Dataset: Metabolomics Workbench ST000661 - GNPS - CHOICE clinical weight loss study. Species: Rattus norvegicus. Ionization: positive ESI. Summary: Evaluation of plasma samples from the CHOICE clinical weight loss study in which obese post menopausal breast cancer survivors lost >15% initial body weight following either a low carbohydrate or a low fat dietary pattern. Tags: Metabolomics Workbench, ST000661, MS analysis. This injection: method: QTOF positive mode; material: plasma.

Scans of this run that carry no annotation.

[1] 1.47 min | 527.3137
527.3138; 999
502.3319; 68
499.2121; 41
497.7887; 27
497.7751; 81
455.1843; 84
426.1582; 153
425.1524; 37
425.1433; 56
419.1853; 25
337.2680; 56
319.1911; 22
313.2714; 129
240.0983; 84
184.0717; 143
162.9474; 23
124.9973; 27
104.1071; 112

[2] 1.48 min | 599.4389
599.4421; 999
558.2510; 24
538.2107; 18
515.3173; 43
482.2555; 11
184.0899; 14
184.0689; 10
104.1075; 260

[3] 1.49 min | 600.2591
600.2644; 999
598.4177; 14
559.1619; 58
542.3251; 12
540.2498; 37
518.3153; 108
516.2980; 17
459.2624; 12
459.2408; 36
409.2263; 16
146.9827; 12
59.0643; 151

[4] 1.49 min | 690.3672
690.3715; 201
630.1973; 24
496.3412; 999
478.3276; 42
184.0740; 377

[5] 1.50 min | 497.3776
479.3346; 78
314.2757; 11
185.0766; 307
184.0739; 999
125.0003; 51
104.1077; 11
86.0986; 28

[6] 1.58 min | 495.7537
478.3306; 871
419.2655; 22
313.2780; 131
258.1086; 65
184.0741; 999
124.9993; 90

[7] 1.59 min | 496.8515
494.7715; 46
479.3302; 15
478.3293; 374
419.2549; 28
313.2745; 83
258.1105; 31
184.0740; 999
166.0629; 41
125.0006; 115
104.1086; 225
86.0987; 63
60.0845; 18

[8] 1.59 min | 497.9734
495.7696; 32
480.3289; 56
479.3328; 390
314.2798; 49
258.1098; 23
186.0799; 21
185.0773; 289
184.0730; 999
166.0635; 27
125.0010; 112
105.1114; 56
104.1089; 173
87.1013; 24
86.0987; 60

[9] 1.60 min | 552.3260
552.3232; 999
534.2835; 88
522.7999; 44
522.7792; 73
505.1999; 57
478.3219; 90
478.2776; 14
431.1797; 127
369.2094; 135
313.2708; 23
296.0526; 33
260.9227; 31
184.0717; 196
166.0669; 25
162.9491; 49
125.0002; 49
104.1087; 207

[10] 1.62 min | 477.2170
477.2170; 203
435.1695; 999
434.2387; 28
417.1783; 27
417.1567; 68
379.1107; 195
361.0942; 68
229.0025; 688
198.9936; 19
183.0428; 308
165.0492; 44
165.0315; 157
159.0197; 28
147.0184; 69
117.0117; 42
83.0518; 12
57.0824; 13

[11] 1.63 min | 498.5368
496.7730; 65
480.3371; 559
478.3323; 28
421.2614; 28
315.2802; 57
314.2776; 23
313.2744; 21
186.0784; 374
185.0770; 463
184.0742; 999
166.0635; 22
127.0050; 24
125.0005; 71
106.1139; 33
105.1122; 103
104.1085; 265
86.0989; 56

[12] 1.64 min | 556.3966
556.3936; 71
539.4260; 107
526.3378; 27
526.3040; 350
524.6480; 37
514.1885; 27
498.3453; 999
497.3365; 111
496.7588; 27
480.3302; 31
415.2809; 106
295.1898; 21
203.0095; 34
186.0793; 64
185.0776; 71
184.0741; 138
105.1131; 25
104.1088; 87

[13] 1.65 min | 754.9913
754.9971; 999
612.2920; 46
518.3257; 307
518.3101; 162
507.3296; 28
496.3395; 730
478.3371; 40
478.3272; 54
459.2483; 13
313.2757; 22
184.0742; 245
104.1078; 63

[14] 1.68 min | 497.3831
495.7730; 61
479.3333; 474
420.2601; 26
314.2778; 66
313.2746; 20
259.1137; 13
258.1104; 24
185.0767; 334
184.0739; 999
166.0627; 24
125.0005; 79
105.1117; 75
104.1086; 251
87.1016; 15
86.0985; 51
60.0843; 19

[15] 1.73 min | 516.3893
516.3867; 999
499.3645; 710
480.3297; 86
479.3286; 86
478.3262; 214
475.2090; 383
457.2976; 125
457.2771; 157
414.9604; 229
393.3122; 78
359.2153; 111
359.2042; 306
314.2866; 104
305.2522; 171
232.9820; 75
165.0900; 75
133.0852; 152
104.1101; 160

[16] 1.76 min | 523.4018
521.7037; 49
505.3497; 448
446.2749; 25
340.2932; 47
339.2899; 17
258.1105; 24
185.0768; 287
184.0741; 999
166.0639; 21
125.0008; 66
105.1118; 60
104.1084; 218
86.0992; 45
60.0843; 14

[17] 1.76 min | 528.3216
528.3188; 870
526.6579; 84
510.2886; 93
505.3456; 51
504.3460; 82
498.7807; 41
478.3303; 135
478.2643; 60
469.2922; 999
457.1997; 93
431.1968; 71
387.2898; 81
345.3040; 68
339.2907; 138
185.0772; 57
184.0761; 239
104.1093; 179
86.1003; 55

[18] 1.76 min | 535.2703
535.2715; 999
533.5872; 53
517.3439; 6
477.2191; 14
476.2265; 39
414.9555; 26
316.9440; 18
195.0366; 7
192.9736; 7
184.0783; 14
147.0014; 6
104.1072; 5
59.0640; 339

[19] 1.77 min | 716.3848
716.3889; 163
522.3568; 999
504.3445; 56
184.0735; 112
104.1086; 16

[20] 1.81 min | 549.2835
549.2861; 999
547.5590; 15
493.2518; 7
493.2238; 28
491.2350; 39
490.2473; 33
485.2651; 76
435.1750; 19
339.2852; 23
336.1867; 17
185.1091; 9
185.0903; 6
185.0739; 12
184.0738; 115
162.9556; 8
124.9969; 12
59.0731; 24
59.0640; 161

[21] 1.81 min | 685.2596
685.2630; 484
625.2755; 22
535.2784; 40
435.2212; 18
423.0375; 12
229.0057; 35
195.0372; 999
152.9905; 14
116.9692; 107

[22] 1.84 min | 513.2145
513.2193; 739
457.1525; 999
455.7375; 12
393.1772; 32
319.1945; 64
250.9851; 77
232.9828; 102

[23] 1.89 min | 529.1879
529.1907; 999
499.7993; 18
492.3442; 73
473.1766; 27
473.1273; 898
470.2932; 60
335.1274; 45
327.2846; 22
319.1908; 39
104.1214; 17
104.1097; 36

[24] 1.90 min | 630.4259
572.3719; 999
571.2913; 64
570.1743; 397
548.3003; 271
545.3643; 104
545.3347; 274
534.3113; 103
533.3336; 103
532.3482; 322
527.2052; 150
513.2217; 81
473.1121; 129
447.3026; 113
378.0761; 69
350.0614; 178
184.0716; 75
140.0674; 316
104.1092; 141

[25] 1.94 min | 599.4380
599.4363; 571
581.3724; 23
526.2877; 34
510.3544; 35
492.3443; 33
470.2351; 31
431.3262; 10
346.1749; 11
337.2039; 65
327.2900; 21
319.1954; 999
318.1924; 12
184.0734; 216
124.9990; 37
104.1083; 49

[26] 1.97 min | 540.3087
482.3821; 115
482.3579; 999
203.0084; 155
104.1173; 55
104.1070; 97

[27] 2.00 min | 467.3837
467.3904; 999
261.0127; 64
259.0145; 96
116.9666; 21
59.0641; 664

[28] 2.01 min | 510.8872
508.7390; 37
493.3461; 39
492.3473; 531
433.2758; 23
327.2950; 87
184.0739; 999
125.0014; 81
104.1075; 196
86.0993; 51

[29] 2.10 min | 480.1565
480.1602; 132
463.1308; 393
445.1241; 121
371.1034; 353
355.0701; 367
341.0204; 68
299.0650; 62
297.0834; 569
281.0522; 999
267.0183; 33
266.9984; 170
265.0226; 75
248.9855; 37
225.0419; 38
223.0625; 867
207.0314; 484
167.0535; 47
149.0457; 126

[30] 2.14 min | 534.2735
534.2762; 587
489.2568; 12
489.2177; 82
478.2068; 12
475.2661; 46
475.2206; 12
433.1532; 999
377.1139; 13
377.0911; 128
341.2989; 16
335.1818; 20
321.0278; 76
279.1169; 23
244.9973; 62
195.0354; 14
184.0735; 258
166.0759; 17
125.0003; 48

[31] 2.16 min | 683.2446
683.2499; 837
623.3535; 32
623.2789; 22
605.1848; 20
562.3203; 24
554.8436; 74
554.3346; 39
547.3560; 25
546.3553; 67
488.2804; 14
487.3025; 14
460.2139; 16
427.0111; 70
232.9750; 16
195.0364; 999
134.9805; 28
116.9687; 98
104.1083; 15

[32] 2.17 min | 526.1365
523.6910; 18
508.3726; 12
507.3617; 85
258.1060; 17
186.8811; 32
186.0790; 48
185.0766; 312
184.0730; 999
124.9992; 104
98.9848; 10
87.1018; 17
86.0992; 22

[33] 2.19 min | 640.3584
640.3597; 823
580.2994; 58
543.5016; 56
543.3459; 999
513.8075; 109
459.2238; 26
383.9617; 16
341.3030; 96
332.1423; 29
240.1106; 25
240.1031; 56
240.0957; 50
181.0239; 32
162.9543; 31
104.1080; 49

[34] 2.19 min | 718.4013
718.4019; 183
524.3721; 999
522.7125; 13
506.3592; 33
184.0738; 326

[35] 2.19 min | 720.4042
720.3957; 226
690.4507; 71
690.4313; 29
662.4579; 57
562.3430; 31
562.3196; 115
543.3565; 74
526.4131; 124
526.3764; 999
525.3754; 300
524.3726; 180
510.7815; 63
508.3599; 34
459.2236; 52
186.0804; 23
185.0767; 84
184.0959; 33
184.0741; 370

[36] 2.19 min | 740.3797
740.3829; 155
546.3542; 999
544.6274; 11
487.2810; 221
341.3083; 35
146.9832; 27

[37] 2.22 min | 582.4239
582.4232; 104
524.3727; 999
522.7244; 11
506.3634; 36
184.0737; 454

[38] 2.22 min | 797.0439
797.0421; 999
794.5171; 5
626.3137; 14
546.3550; 72
535.3626; 28
524.3804; 115
506.3639; 31
487.2805; 8
445.1425; 17
386.0670; 11
184.0744; 111
104.1086; 34

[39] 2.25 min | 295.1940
295.1968; 999
237.0973; 20
237.0819; 150
195.0374; 149
153.0212; 10
153.0011; 13
133.0314; 6
116.9673; 46
110.9786; 11
56.9729; 6

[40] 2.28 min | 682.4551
682.4609; 191
664.2889; 83
661.2220; 45
622.3422; 223
622.2787; 49
617.1973; 38
605.1931; 74
562.3294; 40
562.3088; 80
554.3355; 999
552.5817; 24
546.3620; 28
524.7918; 63
506.2876; 63
502.7840; 41
459.2354; 30
203.0089; 27
104.1074; 112

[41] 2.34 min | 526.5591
524.7140; 90
508.3679; 675
506.3608; 27
449.2932; 31
343.3124; 64
342.3103; 29
341.3063; 19
186.0783; 359
185.0769; 493
184.0741; 999
166.0633; 24
125.0007; 78
106.1133; 31
105.1118; 112
104.1088; 281
87.1015; 21
86.0987; 57
60.0845; 19

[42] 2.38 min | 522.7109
506.3745; 240
506.3509; 72
504.3478; 369
339.3008; 118
184.1008; 87
184.0757; 999
104.1048; 109
86.0992; 152

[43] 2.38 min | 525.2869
523.7173; 57
507.3653; 437
506.3618; 49
448.2905; 29
342.3108; 54
341.3075; 21
258.1112; 27
185.0772; 287
184.0746; 999
166.0639; 29
125.0011; 86
105.1124; 64
104.1093; 238
87.1021; 14
86.0992; 50
60.0847; 15

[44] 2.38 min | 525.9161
523.7088; 68
508.3660; 25
507.3657; 535
505.7648; 20
448.2883; 23
342.3099; 65
258.1130; 22
185.0782; 276
184.0741; 999
166.0623; 26
125.0010; 116
105.1122; 55
104.1091; 249
86.0992; 66
71.0779; 19

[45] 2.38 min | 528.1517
525.3741; 558
187.0798; 999
186.0823; 443
185.0936; 110
184.0755; 967
104.1076; 414

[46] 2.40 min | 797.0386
797.0404; 999
794.5493; 6
794.4957; 8
785.4380; 23
785.4118; 8
729.4099; 17
670.3419; 12
626.3358; 7
626.3076; 11
546.3558; 165
535.3580; 20
524.3741; 190
506.3613; 91
490.3334; 10
487.2814; 36
386.0653; 14
184.0740; 35
104.1087; 50

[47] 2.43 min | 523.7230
506.3622; 693
447.2921; 31
341.3082; 75
258.1105; 44
184.0737; 999
125.0002; 30
104.1085; 201
86.0989; 21

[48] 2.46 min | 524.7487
522.7150; 48
506.3624; 396
447.2883; 27
341.3062; 68
258.1104; 30
184.0742; 999
166.0628; 29
125.0006; 89
104.1087; 236
86.0986; 56
60.0842; 16

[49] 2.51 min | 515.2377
515.2380; 999
321.2082; 109
250.9922; 37
232.9849; 304
148.8895; 73

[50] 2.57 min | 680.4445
680.4498; 999
639.3293; 41
639.3100; 133
638.3431; 17
638.3063; 65
637.3085; 142
621.3018; 29
620.2888; 27
620.2697; 24
583.2486; 49
582.2569; 20
581.2451; 503
527.1826; 13
525.1798; 276
469.1098; 70
393.0876; 83
337.0270; 89
184.0740; 303

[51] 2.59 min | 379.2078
334.2913; 12
321.2103; 24
319.1978; 126
319.1783; 24
261.1541; 22
249.0984; 43
249.0733; 101
214.9554; 183
198.9606; 19
194.0925; 28
172.9428; 18
149.0244; 999
113.1320; 50
101.0681; 127
73.0753; 23
71.0884; 81
57.0735; 41
55.0587; 32

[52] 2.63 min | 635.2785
617.1868; 386
581.2471; 999
573.1906; 930
561.1305; 490
557.1511; 244
184.0765; 351
59.0670; 40

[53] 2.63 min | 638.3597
636.2916; 23
582.2488; 999
581.2448; 185
526.1855; 303
525.1820; 107
470.1218; 52
469.1204; 30
394.0919; 69
393.0885; 74
338.0282; 44
337.0259; 86
239.0476; 11

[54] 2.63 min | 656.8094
656.8148; 168
654.3311; 88
639.3137; 587
638.3143; 53
637.3073; 999
583.2521; 265
582.2948; 30
582.2467; 235
581.2458; 463
580.4152; 27
527.1848; 46
526.1859; 242
525.1829; 158
470.1229; 48
394.0919; 59
393.0893; 90
338.0325; 56
337.0256; 99

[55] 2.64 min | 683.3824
681.1849; 33
642.3286; 42
638.3105; 999
637.3268; 48
637.3077; 76
623.1675; 28
582.2483; 558
581.2551; 33
581.2294; 60
526.1832; 67
525.2021; 25
393.0808; 44
337.0205; 48
219.1740; 60
163.1145; 32

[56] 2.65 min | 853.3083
853.3203; 999
793.2949; 8
793.2419; 7
660.3120; 7
659.2875; 615
657.2043; 8
617.1830; 20
616.1972; 7
217.0184; 301

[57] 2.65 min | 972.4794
972.4852; 193
654.3325; 295
637.3073; 999
581.2432; 138
525.1804; 14

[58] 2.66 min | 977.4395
977.4429; 950
974.3400; 13
661.3241; 11
660.2905; 31
659.2888; 999
638.3266; 18
637.3062; 102
581.2427; 28
581.2245; 12

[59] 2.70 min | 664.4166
664.4246; 999
662.3741; 10
662.3328; 7
605.1818; 8
554.2853; 7
554.2523; 15
551.0762; 13
501.2872; 9
481.3579; 8
478.3189; 5
474.9928; 5
457.1795; 7
344.3105; 16
184.0736; 239
125.0016; 6
86.0973; 10

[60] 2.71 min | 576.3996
576.4030; 999
574.5945; 7
558.4519; 20
558.3984; 108
517.2730; 32
464.9926; 18
184.0748; 150
104.1089; 58
